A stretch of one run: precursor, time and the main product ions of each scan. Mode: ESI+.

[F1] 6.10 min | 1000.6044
**large (> 50 %)** 806.5710
**medium (15–50 %)** 1000.5969
**small (≤ 15 %)** 184.0741

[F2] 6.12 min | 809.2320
**large (> 50 %)** 184.0741
**medium (15–50 %)** 185.0782
**small (≤ 15 %)** 125.0013, 186.0783, 526.3301, 806.0157

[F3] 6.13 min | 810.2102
**large (> 50 %)** 184.0739
**medium (15–50 %)** 185.0775
**small (≤ 15 %)** 125.0009, 186.0781, 526.3347, 527.3262, 804.5690, 807.0234

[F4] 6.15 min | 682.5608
**large (> 50 %)** 682.5566
**medium (15–50 %)** 264.2680
**small (≤ 15 %)** 252.2649, 264.2964, 282.2757, 502.4977, 504.5218, 520.5028, 520.5261, 622.3221

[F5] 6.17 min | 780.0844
**large (> 50 %)** 184.0744, 758.5665, 759.5699, 760.5781
**medium (15–50 %)** 185.0750, 186.0800, 758.5937
**small (≤ 15 %)** 125.0001, 498.3465, 761.5825

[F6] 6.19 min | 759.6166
**large (> 50 %)** 184.0740
**medium (15–50 %)** 185.0761
**small (≤ 15 %)** 86.0988, 125.0007, 184.8553, 757.1684

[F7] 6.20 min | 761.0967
**large (> 50 %)** 184.0741
**medium (15–50 %)** 185.0769
**small (≤ 15 %)** 125.0009, 186.0780, 759.5694

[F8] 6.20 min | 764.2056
**large (> 50 %)** 623.5027
**small (≤ 15 %)** 184.0744, 185.0793, 186.0775, 313.2762, 354.2812

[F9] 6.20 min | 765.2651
**large (> 50 %)** 623.5041, 624.5093
**small (≤ 15 %)** 313.2744

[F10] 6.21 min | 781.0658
**large (> 50 %)** 597.4824, 721.4816
**medium (15–50 %)** 184.0753, 597.5297
**small (≤ 15 %)** 146.9807, 146.9917, 465.2403, 575.4911, 575.5198, 625.5162

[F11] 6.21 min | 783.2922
**large (> 50 %)** 184.0739
**small (≤ 15 %)** 125.0005, 185.0756

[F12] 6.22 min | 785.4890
**large (> 50 %)** 184.0735
**medium (15–50 %)** 185.0772, 186.0778
**small (≤ 15 %)** 125.0001

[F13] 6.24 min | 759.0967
**large (> 50 %)** 184.0744
**small (≤ 15 %)** 86.0993, 125.0011, 756.1665

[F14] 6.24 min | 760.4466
**large (> 50 %)** 184.0744
**medium (15–50 %)** 185.0772
**small (≤ 15 %)** 125.0008, 186.0783, 758.1665

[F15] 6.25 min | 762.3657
**large (> 50 %)** 184.0738
**medium (15–50 %)** 185.0770, 186.0786
**small (≤ 15 %)** 125.0011, 187.0810, 758.5731, 759.5641, 760.5690

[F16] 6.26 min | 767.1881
**large (> 50 %)** 758.5712
**medium (15–50 %)** 184.0738, 625.5106
**small (≤ 15 %)** 624.5014

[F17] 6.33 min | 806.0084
**large (> 50 %)** 184.0721
**medium (15–50 %)** 747.5613, 784.5804, 785.5734
**small (≤ 15 %)** 502.3234, 622.4905, 623.5100, 747.5053, 747.5845, 785.5954

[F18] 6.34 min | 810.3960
**large (> 50 %)** 184.0736
**medium (15–50 %)** 185.0770
**small (≤ 15 %)** 125.0009, 186.0789, 808.0414

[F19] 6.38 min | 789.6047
**large (> 50 %)** 784.5850, 789.5991
**medium (15–50 %)** 184.0740
**small (≤ 15 %)** 125.0000, 166.0616, 185.0763, 186.0798, 478.3304, 496.3485, 504.3360

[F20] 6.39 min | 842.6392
**large (> 50 %)** 784.5871
**medium (15–50 %)** 184.0733, 842.6344

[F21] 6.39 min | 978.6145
**large (> 50 %)** 784.5875
**medium (15–50 %)** 978.6158
**small (≤ 15 %)** 184.0733

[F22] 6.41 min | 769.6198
**large (> 50 %)** 580.5375, 769.6166
**medium (15–50 %)** 184.0736, 628.5309
**small (≤ 15 %)** 185.0780, 340.2938, 579.5355, 626.5118, 627.5291, 752.5659

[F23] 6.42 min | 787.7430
**large (> 50 %)** 184.0743
**medium (15–50 %)** 185.0771, 186.0787
**small (≤ 15 %)** 125.0010, 187.0817, 785.1035

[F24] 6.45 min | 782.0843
**large (> 50 %)** 184.0736
**medium (15–50 %)** 124.9999
**small (≤ 15 %)** 166.0648, 185.0747, 530.5240

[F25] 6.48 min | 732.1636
**large (> 50 %)** 184.0740
**small (≤ 15 %)** 125.0006

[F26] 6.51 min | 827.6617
**large (> 50 %)** 827.6650
**medium (15–50 %)** 184.0734, 463.3294
**small (≤ 15 %)** 86.0968, 124.9997, 465.3419, 769.5912, 809.6525

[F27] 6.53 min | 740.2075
**large (> 50 %)** 184.0740
**medium (15–50 %)** 185.0762, 186.0791, 599.5076
**small (≤ 15 %)** 186.0989, 736.6501

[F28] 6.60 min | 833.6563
**large (> 50 %)** 833.6506
**medium (15–50 %)** 184.0734
**small (≤ 15 %)** 650.5156, 774.5137, 815.6322, 831.0252

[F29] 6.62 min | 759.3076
**large (> 50 %)** 184.0738
**small (≤ 15 %)** 86.0980, 125.0001, 185.0778

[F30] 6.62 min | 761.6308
**large (> 50 %)** 184.0741
**medium (15–50 %)** 185.0762
**small (≤ 15 %)** 86.0989, 125.0008, 184.8560, 759.1761

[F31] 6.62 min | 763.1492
**large (> 50 %)** 184.0744
**medium (15–50 %)** 185.0771
**small (≤ 15 %)** 125.0006, 186.0780, 761.5821

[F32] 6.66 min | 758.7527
**large (> 50 %)** 184.0739
**medium (15–50 %)** 185.0765
**small (≤ 15 %)** 125.0005, 740.6147, 756.2139

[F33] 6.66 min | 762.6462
**large (> 50 %)** 184.0736
**medium (15–50 %)** 185.0766, 186.0777
**small (≤ 15 %)** 125.0003, 760.1727

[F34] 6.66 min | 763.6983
**large (> 50 %)** 184.0739
**medium (15–50 %)** 185.0767, 186.0781
**small (≤ 15 %)** 125.0005, 187.0805, 761.1815

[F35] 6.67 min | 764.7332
**large (> 50 %)** 579.5354
**medium (15–50 %)** 184.0731
**small (≤ 15 %)** 185.0764, 186.0776, 187.0801

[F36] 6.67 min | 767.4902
**large (> 50 %)** 626.5226
**medium (15–50 %)** 184.0740, 625.5114
**small (≤ 15 %)** 185.0774, 578.5317, 579.5460, 580.5557, 582.5410

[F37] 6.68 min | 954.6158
**large (> 50 %)** 760.5851
**medium (15–50 %)** 954.6158
**small (≤ 15 %)** 184.0739

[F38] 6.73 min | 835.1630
**large (> 50 %)** 184.0737
**small (≤ 15 %)** 125.0001, 831.9548

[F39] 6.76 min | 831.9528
**large (> 50 %)** 184.0743, 772.5583, 810.6099, 811.6069
**medium (15–50 %)** 185.0764, 648.5552, 648.5833, 772.5834
**small (≤ 15 %)** 773.5984, 786.5999

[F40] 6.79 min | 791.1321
**large (> 50 %)** 184.0737
**medium (15–50 %)** 185.0769, 186.0775
**small (≤ 15 %)** 125.0005, 187.0834, 787.6166

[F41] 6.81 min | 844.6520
**large (> 50 %)** 786.6011
**medium (15–50 %)** 184.0731

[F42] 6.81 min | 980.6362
**large (> 50 %)** 786.6009
**medium (15–50 %)** 980.6306
**small (≤ 15 %)** 184.0736

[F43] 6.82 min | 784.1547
**large (> 50 %)** 184.0742
**small (≤ 15 %)** 86.1003, 125.0009, 577.5143

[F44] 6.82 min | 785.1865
**large (> 50 %)** 184.0736
**small (≤ 15 %)** 125.0027, 185.0761

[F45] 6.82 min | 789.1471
**large (> 50 %)** 184.0738
**medium (15–50 %)** 185.0769
**small (≤ 15 %)** 125.0002, 186.0780, 787.6020

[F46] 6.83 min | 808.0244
**large (> 50 %)** 651.5363
**medium (15–50 %)** 184.0724, 786.6077, 787.6073
**small (≤ 15 %)** 385.2655, 652.5291, 749.5016, 788.6093

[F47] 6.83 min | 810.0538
**large (> 50 %)** 184.0739
**small (≤ 15 %)** 125.0006

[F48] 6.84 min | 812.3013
**large (> 50 %)** 184.0734
**medium (15–50 %)** 185.0764
**small (≤ 15 %)** 125.0003

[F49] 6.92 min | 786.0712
**large (> 50 %)** 184.0743
**small (≤ 15 %)** 125.0009, 784.1163

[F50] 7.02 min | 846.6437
**large (> 50 %)** 846.6372
**medium (15–50 %)** 184.0732, 812.6163
**small (≤ 15 %)** 125.0002, 787.6147, 788.5976, 788.6264, 834.6076

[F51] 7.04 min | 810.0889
**large (> 50 %)** 184.0736
**small (≤ 15 %)** 616.1757, 626.5220, 807.0635

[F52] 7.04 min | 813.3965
**large (> 50 %)** 184.0740
**small (≤ 15 %)** 125.0002, 185.0771

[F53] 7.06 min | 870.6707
**large (> 50 %)** 812.6201
**medium (15–50 %)** 870.6703
**small (≤ 15 %)** 184.0737

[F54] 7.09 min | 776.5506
**large (> 50 %)** 776.5596
**medium (15–50 %)** 385.2749, 392.2938
**small (≤ 15 %)** 184.0735, 294.3171, 387.2914, 635.5420, 758.5493

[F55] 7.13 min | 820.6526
**large (> 50 %)** 184.0737, 762.6020
**small (≤ 15 %)** 818.0280

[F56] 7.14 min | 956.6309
**large (> 50 %)** 762.6022
**medium (15–50 %)** 956.6351
**small (≤ 15 %)** 184.0742

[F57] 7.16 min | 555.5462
**large (> 50 %)** 537.5338
**medium (15–50 %)** 265.2728, 266.2782, 555.5516
**small (≤ 15 %)** 264.2696, 267.2744, 285.2967, 519.5295

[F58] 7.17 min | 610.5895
**large (> 50 %)** 575.5013, 592.5691, 610.5904
**medium (15–50 %)** 264.2710, 574.4846, 574.5488, 593.4966
**small (≤ 15 %)** 59.0629, 312.2623, 573.6717

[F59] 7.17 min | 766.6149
**large (> 50 %)** 766.6118
**small (≤ 15 %)** 184.0748, 185.0780, 186.0803, 187.0772, 579.5299, 580.5406, 581.5463, 625.5186, 707.5930

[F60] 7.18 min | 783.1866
**large (> 50 %)** 184.0736
**medium (15–50 %)** 723.5606, 772.6279, 781.6274
**small (≤ 15 %)** 124.9994, 185.0751, 598.5523, 599.5500, 599.5898

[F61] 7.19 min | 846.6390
**large (> 50 %)** 788.6176, 846.6396
**medium (15–50 %)** 184.0740

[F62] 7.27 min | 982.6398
**large (> 50 %)** 788.6189
**medium (15–50 %)** 184.0744, 982.6487

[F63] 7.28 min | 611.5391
**large (> 50 %)** 611.5410
**small (≤ 15 %)** 69.0768, 81.0693, 83.0911, 121.1048, 133.0999, 177.1732, 285.2220, 307.3016, 593.5640

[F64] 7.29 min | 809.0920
**large (> 50 %)** 625.5699, 749.5676
**medium (15–50 %)** 184.0738, 361.2766, 624.5720
**small (≤ 15 %)** 294.3075, 392.2913, 392.3127

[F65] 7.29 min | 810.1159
**large (> 50 %)** 184.0734, 626.5815, 750.5566
**medium (15–50 %)** 184.0883, 651.5825, 749.5522, 786.6561, 810.1226
**small (≤ 15 %)** 615.9936

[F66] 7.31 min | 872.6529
**large (> 50 %)** 872.6549
**medium (15–50 %)** 184.0737, 814.6335
**small (≤ 15 %)** 439.2671, 557.3860, 813.5673

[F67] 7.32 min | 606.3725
**large (> 50 %)** 279.1154, 280.1184, 335.1778, 336.1812
**medium (15–50 %)** 223.0522, 224.0557, 271.2066, 272.2093, 494.1953, 550.2560

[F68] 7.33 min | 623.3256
**large (> 50 %)** 623.3300
**medium (15–50 %)** 271.2035, 371.1990
**small (≤ 15 %)** 215.1461, 281.1455, 361.0990, 417.1615, 550.2532, 567.2649, 606.3135

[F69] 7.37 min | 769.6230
**large (> 50 %)** 628.6025, 769.6157
**medium (15–50 %)** 610.5933
**small (≤ 15 %)** 184.0740, 262.2524, 606.5553, 628.5383, 708.5633, 751.6105

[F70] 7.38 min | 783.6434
**large (> 50 %)** 184.0728, 724.5620
**medium (15–50 %)** 600.5700, 603.5872, 642.5732, 765.6479
**small (≤ 15 %)** 185.0744, 265.2731, 585.5872, 724.5234

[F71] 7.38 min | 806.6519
**large (> 50 %)** 184.0735
**small (≤ 15 %)** 185.0763, 262.2564, 264.2693, 623.6270, 626.5897, 644.5978, 665.5822, 747.6088, 804.0280

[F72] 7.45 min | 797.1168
**large (> 50 %)** 612.5682, 736.5649, 737.5609
**medium (15–50 %)** 184.0742, 613.5717
**small (≤ 15 %)** 146.9833, 655.5814, 738.5630

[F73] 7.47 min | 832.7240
**large (> 50 %)** 184.0735
**medium (15–50 %)** 774.6550
**small (≤ 15 %)** 185.0763, 649.5183, 773.5236, 830.0571

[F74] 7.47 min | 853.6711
**large (> 50 %)** 853.6701
**small (≤ 15 %)** 184.0741, 670.6114, 736.5651, 793.5312, 793.5860, 794.6053, 794.6508, 795.6507, 833.6552

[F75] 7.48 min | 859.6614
**large (> 50 %)** 859.6585
**small (≤ 15 %)** 86.0987, 185.0770, 665.5135, 676.5967, 697.6523, 800.5828, 800.6580, 801.6748, 829.6332

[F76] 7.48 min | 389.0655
**large (> 50 %)** 195.0363
**medium (15–50 %)** 116.9690, 371.0550
**small (≤ 15 %)** 134.9784, 329.0067, 389.0642

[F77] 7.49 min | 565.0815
**large (> 50 %)** 371.0546
**medium (15–50 %)** 195.0366
**small (≤ 15 %)** 268.9544, 310.9969, 329.0070, 353.0474, 565.0886

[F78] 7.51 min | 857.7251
**large (> 50 %)** 799.6679, 857.7157
**medium (15–50 %)** 184.0725
**small (≤ 15 %)** 786.6421

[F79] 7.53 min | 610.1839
**large (> 50 %)** 355.0708, 610.1850
**medium (15–50 %)** 266.9980
**small (≤ 15 %)** 147.0660, 221.0851, 281.0509, 400.9858, 415.0342, 489.0490, 575.5013

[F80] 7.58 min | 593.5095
**large (> 50 %)** 575.5055, 593.5159
**medium (15–50 %)** 311.2580, 313.2790, 337.2780
**small (≤ 15 %)** 263.2283, 337.2631, 339.2937, 574.5494, 575.5513

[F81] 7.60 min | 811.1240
**large (> 50 %)** 184.0732, 627.5898, 751.5812
**medium (15–50 %)** 751.6182
**small (≤ 15 %)** 617.1780, 627.9232, 772.6096

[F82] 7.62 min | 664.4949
**large (> 50 %)** 496.2695, 552.3322, 608.3930
**medium (15–50 %)** 440.2074, 495.2658, 551.3288
**small (≤ 15 %)** 383.1415, 384.1442, 439.2028, 607.3910

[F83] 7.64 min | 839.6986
**large (> 50 %)** 839.6942
**medium (15–50 %)** 184.0728
**small (≤ 15 %)** 185.0747, 655.6083, 780.5944, 836.9734

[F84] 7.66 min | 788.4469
**large (> 50 %)** 184.0737
**small (≤ 15 %)** 125.0008, 185.0772, 770.6702

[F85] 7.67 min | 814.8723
**large (> 50 %)** 184.0743
**medium (15–50 %)** 185.0765, 796.6783
**small (≤ 15 %)** 125.0008, 812.1042

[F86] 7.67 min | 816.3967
**large (> 50 %)** 184.0742
**medium (15–50 %)** 185.0768, 814.6932
**small (≤ 15 %)** 125.0005, 186.0788, 613.6147, 796.6586, 796.7107, 797.6599

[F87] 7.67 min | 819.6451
**large (> 50 %)** 819.6528
**small (≤ 15 %)** 184.0750, 504.8499, 604.6067, 612.6025, 630.6168, 636.6295, 760.6211, 790.1146, 790.1472

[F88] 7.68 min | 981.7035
**large (> 50 %)** 787.6705
**medium (15–50 %)** 184.0735, 981.6976

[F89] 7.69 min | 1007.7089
**large (> 50 %)** 813.6861
**medium (15–50 %)** 184.0733, 1007.7106

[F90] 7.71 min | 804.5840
**large (> 50 %)** 804.5909
**medium (15–50 %)** 385.2725, 420.3267
**small (≤ 15 %)** 184.0742, 508.2926, 621.4918, 663.5672, 663.5876, 745.4773, 786.5820

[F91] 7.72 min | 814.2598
**large (> 50 %)** 184.0738
**small (≤ 15 %)** 125.0009, 795.6754

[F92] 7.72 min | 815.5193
**large (> 50 %)** 184.0735
**medium (15–50 %)** 185.0770
**small (≤ 15 %)** 124.9995, 186.0783, 797.6793

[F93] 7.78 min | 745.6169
**large (> 50 %)** 604.6038
**medium (15–50 %)** 184.0711, 745.6221
**small (≤ 15 %)** 264.2677, 311.2982, 364.3534, 368.4087, 586.5925, 604.5309, 727.6159

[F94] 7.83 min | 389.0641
**large (> 50 %)** 195.0361
**medium (15–50 %)** 116.9689
**small (≤ 15 %)** 134.9798, 371.0543, 389.0654

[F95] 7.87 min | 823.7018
**large (> 50 %)** 640.6008, 764.5935
**small (≤ 15 %)** 821.0584

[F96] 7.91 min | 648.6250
**large (> 50 %)** 630.6140
**medium (15–50 %)** 264.2680, 264.2914, 612.6132
**small (≤ 15 %)** 336.1892

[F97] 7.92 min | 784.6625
**large (> 50 %)** 766.6551
**medium (15–50 %)** 184.0735, 264.2681, 604.6040, 784.6707
**small (≤ 15 %)** 236.2382, 574.5856, 586.5933, 622.6211, 643.5993

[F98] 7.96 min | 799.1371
**large (> 50 %)** 411.0443, 617.5092
**medium (15–50 %)** 184.0735, 217.0181, 605.0750
**small (≤ 15 %)** 217.0426

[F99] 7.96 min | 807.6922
**large (> 50 %)** 807.6923
**medium (15–50 %)** 748.6158
**small (≤ 15 %)** 184.0738, 185.0765, 388.2934, 624.5316, 624.6307, 666.5935, 748.5613, 805.1236

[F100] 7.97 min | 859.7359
**large (> 50 %)** 801.6820, 859.7266
**medium (15–50 %)** 184.0745
**small (≤ 15 %)** 841.7070

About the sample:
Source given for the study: Homo sapiens/Rattus norvegicus
Method: QTOF positive mode
Data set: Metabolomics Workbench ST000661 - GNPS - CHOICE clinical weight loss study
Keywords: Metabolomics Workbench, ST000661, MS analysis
